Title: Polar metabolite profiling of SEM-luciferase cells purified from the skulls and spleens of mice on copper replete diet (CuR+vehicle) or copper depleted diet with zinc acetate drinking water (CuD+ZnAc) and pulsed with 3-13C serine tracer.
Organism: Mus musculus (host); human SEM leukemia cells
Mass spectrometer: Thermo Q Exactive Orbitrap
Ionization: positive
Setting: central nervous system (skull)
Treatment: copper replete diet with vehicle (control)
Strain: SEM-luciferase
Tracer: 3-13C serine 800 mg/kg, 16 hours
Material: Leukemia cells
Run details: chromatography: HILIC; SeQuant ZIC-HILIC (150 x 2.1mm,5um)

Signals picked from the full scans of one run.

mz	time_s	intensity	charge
527.017	540	9.2e6	1
298.085	540	7.4e6	1
102.127	540	4.0e6	-
306.063	540	3.8e6	1
859.043	541	2.1e6	1
173.020	543	2.0e7	1
83.060	543	1.6e6	-
345.018	543	1.6e6	-
354.995	544	1.8e7	1
98.984	544	6.1e6	-
76.039	544	2.3e6	-
336.126	544	2.1e6	1
526.991	544	1.9e6	-
358.990	546	6.1e6	1
130.158	546	4.4e6	-
140.010	546	3.4e6	-
120.065	546	2.4e6	-
195.002	546	1.6e6	-
315.068	547	7.9e6	1
136.061	547	5.7e6	-
448.022	547	1.9e6	1
250.086	548	2.4e6	1
932.070	548	2.4e6	1
349.999	549	2.0e7	1
112.050	550	2.1e6	-
136.061	551	7.2e6	-
339.054	554	1.2e7	1
431.047	554	4.7e6	1
184.066	554	2.0e6	-
916.115	554	1.9e6	1
777.013	554	1.7e6	1
428.011	555	1.5e8	1
489.084	555	5.2e7	1
104.106	555	5.1e7	-
855.036	555	5.8e6	1
449.992	555	5.2e6	1
130.158	555	4.7e6	1
611.068	555	3.4e6	-
308.052	555	1.9e6	-
325.029	556	2.3e7	1
349.001	556	1.2e7	-
136.061	556	9.7e6	-
752.040	556	2.9e6	1
124.086	556	2.0e6	-
348.054	557	6.7e6	1
350.995	557	3.8e6	1
245.107	557	3.4e6	1
118.086	558	1.2e7	-
315.047	558	3.9e6	1
293.088	559	5.0e7	1
212.041	559	7.4e6	1
160.060	561	1.6e6	-
104.106	562	6.1e7	-
422.013	563	2.0e6	1
608.054	564	5.0e7	1
204.084	564	1.5e7	1
102.127	564	8.9e6	-
138.054	564	7.8e6	1
625.081	564	4.9e6	1
630.036	564	3.8e6	1
404.987	564	3.3e6	1
144.065	564	2.6e6	1
191.065	564	2.3e6	1
118.086	565	1.2e7	-
130.158	565	4.7e6	-
74.096	565	3.1e6	-
166.070	565	2.1e6	-
137.045	566	5.4e6	-
615.120	566	3.4e6	1
131.117	566	2.6e6	-
324.045	566	2.0e6	1
466.033	567	1.9e6	1
749.075	569	1.2e7	1
569.021	569	7.7e6	1
890.098	571	5.9e6	1
231.093	571	4.6e6	1
710.041	571	3.6e6	1
142.020	573	1.6e6	-
349.038	575	3.0e7	1
277.130	575	2.4e6	1
880.097	575	2.2e6	1
587.031	575	1.5e6	-
142.026	577	2.6e8	1
283.036	577	2.4e8	1
424.041	577	1.1e8	1
104.106	577	7.7e7	1
490.043	577	4.1e7	1
565.049	577	4.0e7	1
706.069	577	2.2e7	1
137.045	577	1.9e7	1
631.058	577	1.9e7	1
847.092	577	1.1e7	1
143.029	577	7.5e6	-
772.079	577	6.2e6	1
776.580	577	5.6e6	1
325.078	577	3.7e6	1
446.020	577	2.9e6	1
809.585	577	2.7e6	2
913.102	577	2.7e6	1
635.559	577	2.5e6	1
